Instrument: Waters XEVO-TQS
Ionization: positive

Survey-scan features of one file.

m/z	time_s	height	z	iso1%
124.195	28	7.6e6	-	-
628.699	32	7.7e6	-	-
578.644	35	8.3e6	-	-
528.524	38	8.4e6	-	-
683.938	57	7.9e6	-	-
518.538	60	9.8e6	-	-
474.050	66	8.3e6	-	-
516.042	70	2.4e7	-	-
303.644	70	9.2e6	-	-
240.586	70	8.3e6	-	-
473.986	73	8.5e6	-	-
139.753	76	7.6e6	-	-
798.319	85	2.3e7	-	-
541.006	85	2.2e7	-	-
584.981	85	2.2e7	-	-
798.383	85	2.2e7	-	-
798.447	85	2.1e7	-	-
753.834	85	1.9e7	-	-
496.454	85	1.9e7	-	-
797.999	85	1.9e7	-	-
753.770	85	1.8e7	-	-
555.152	85	1.7e7	-	-
797.935	85	1.7e7	-	-
621.658	85	1.7e7	-	-
643.037	85	1.7e7	-	-
489.669	85	1.7e7	-	-
666.656	85	1.6e7	-	-
622.746	85	1.6e7	-	-
578.644	85	1.6e7	-	-
518.474	85	1.6e7	-	-
687.139	85	1.6e7	-	-
511.049	85	1.6e7	-	-
496.134	85	1.6e7	-	-
665.696	85	1.5e7	-	-
539.854	85	1.5e7	-	-
511.177	85	1.5e7	-	-
555.024	85	1.5e7	-	-
754.602	85	1.5e7	-	-
599.255	85	1.5e7	-	-
518.602	85	1.5e7	-	-
754.538	85	1.5e7	-	-
578.708	85	1.4e7	-	-
599.127	85	1.4e7	-	-
511.369	85	1.4e7	-	-
554.832	85	1.4e7	-	-
687.011	85	1.4e7	-	-
599.063	85	1.4e7	-	-
686.947	85	1.4e7	-	-
139.945	85	1.3e7	-	-
490.629	85	1.3e7	-	-
124.067	85	1.3e7	-	-
798.703	85	1.3e7	-	-
517.834	85	1.2e7	-	-
118.241	89	1.6e7	-	-
117.921	89	1.4e7	-	-
118.049	89	1.4e7	-	-
118.177	89	1.3e7	-	-
117.857	89	1.3e7	-	-
118.305	89	1.1e7	-	-
117.793	89	1.1e7	-	-
124.131	89	9.6e6	-	-
164.914	89	9.4e6	-	-
140.009	89	8.6e6	-	-
124.195	89	8.5e6	-	-
139.689	89	8.2e6	-	-
140.201	89	7.6e6	-	-
117.985	92	1.2e7	-	-
750.442	95	2.5e7	-	-
750.378	95	1.4e7	-	-
118.113	95	1.1e7	-	-
750.890	98	4.9e7	-	-
751.274	98	4.1e7	-	-
751.594	98	2.5e7	-	-
752.874	98	8.8e6	-	-
751.850	101	2.4e7	-	-
164.978	101	9.1e6	-	-
165.234	101	8.2e6	-	-
750.634	108	4.1e7	-	-
750.570	108	3.8e7	-	-
751.722	108	2.5e7	-	-
751.530	108	2.5e7	-	-
751.786	108	2.5e7	-	-
752.042	108	2.4e7	-	-
752.426	108	1.3e7	-	-
752.554	108	1.0e7	-	-
752.618	108	7.9e6	-	-
683.810	108	7.6e6	-	-
798.127	111	8.2e6	-	-
753.066	111	7.7e6	-	-
513.993	114	1.3e8	-	-
513.929	114	1.3e8	-	-
514.057	114	1.3e8	-	-
514.121	114	1.3e8	-	-
514.185	114	1.3e8	-	-
514.250	114	1.3e8	-	-
514.313	114	1.3e8	-	-
514.377	114	1.3e8	-	-
514.442	114	1.3e8	-	-
514.506	114	1.3e8	-	-
486.020	114	1.3e8	-	-
514.569	114	1.3e8	-	-
514.698	114	1.3e8	-	-
514.762	114	1.3e8	-	-
486.532	114	1.3e8	-	-
486.468	114	1.3e8	-	-
486.404	114	1.3e8	-	-
486.340	114	1.3e8	-	-
486.276	114	1.3e8	-	-
486.212	114	1.3e8	-	-
486.148	114	1.3e8	-	-
486.084	114	1.3e8	-	-
514.634	114	1.3e8	-	-
514.826	114	1.3e8	-	-
486.596	114	1.3e8	-	-
485.956	114	1.3e8	-	-
513.865	114	1.3e8	-	-
486.661	114	1.3e8	-	-
515.338	114	1.3e8	-	-
515.402	114	1.2e8	-	-
515.274	114	1.2e8	-	-
515.018	114	1.2e8	-	-
515.466	114	1.2e8	-	-
514.890	114	1.2e8	-	-
514.954	114	1.2e8	-	-
515.530	114	1.2e8	-	-
515.082	114	1.2e8	-	-
515.146	114	1.1e8	-	-
515.210	114	1.1e8	-	-
486.724	114	1.1e8	-	-
515.594	114	1.1e8	-	-
485.892	114	1.1e8	-	-
515.658	114	9.4e7	-	-
486.789	114	8.8e7	-	-
515.722	114	8.0e7	-	-
487.365	114	7.8e7	-	-
486.853	114	7.6e7	-	-
487.429	114	7.6e7	-	-
487.109	114	7.1e7	-	-
485.828	114	7.1e7	-	-
487.493	114	7.1e7	-	-
513.801	114	7.1e7	-	-
487.237	114	7.1e7	-	-
487.301	114	7.0e7	-	-
486.981	114	6.9e7	-	-
487.173	114	6.7e7	-	-
487.557	114	6.6e7	-	-
487.045	114	6.6e7	-	-
486.917	114	6.4e7	-	-
487.621	114	6.3e7	-	-
515.786	114	5.8e7	-	-
487.685	114	5.0e7	-	-
487.749	114	4.4e7	-	-
515.850	114	4.4e7	-	-
515.914	114	3.2e7	-	-
487.813	114	3.0e7	-	-
515.978	114	3.0e7	-	-
485.764	114	2.9e7	-	-
516.426	114	2.8e7	-	-
516.106	114	2.7e7	-	-
516.234	114	2.6e7	-	-
516.362	114	2.6e7	-	-
513.737	114	2.6e7	-	-
516.042	114	2.6e7	-	-
516.554	114	2.5e7	-	-
516.170	114	2.5e7	-	-
516.490	114	2.4e7	-	-
516.298	114	2.4e7	-	-
528.396	114	2.0e7	-	-
528.460	114	1.9e7	-	-
516.682	114	1.9e7	-	-
516.618	114	1.8e7	-	-
528.076	114	1.7e7	-	-
528.524	114	1.7e7	-	-
528.652	114	1.7e7	-	-
488.453	114	1.6e7	-	-
528.012	114	1.5e7	-	-
488.005	114	1.5e7	-	-
488.517	114	1.3e7	-	-
458.623	117	1.3e8	-	-
458.559	117	1.3e8	-	-
458.495	117	1.3e8	-	-
458.431	117	1.3e8	-	-
458.367	117	1.3e8	-	-
458.303	117	1.3e8	-	-
458.239	117	1.3e8	-	-
458.175	117	1.3e8	-	-
458.111	117	1.3e8	-	-
458.047	117	1.3e8	-	-
457.983	117	1.3e8	-	-
457.919	117	1.3e8	-	-
458.687	117	1.3e8	-	-
457.855	117	1.3e8	-	-
458.751	117	1.3e8	-	-
458.815	117	1.3e8	-	-
459.263	117	1.3e8	-	-
459.327	117	1.2e8	-	-
459.199	117	1.2e8	-	-
459.007	117	1.2e8	-	-
459.455	117	1.2e8	-	-
459.391	117	1.2e8	-	-
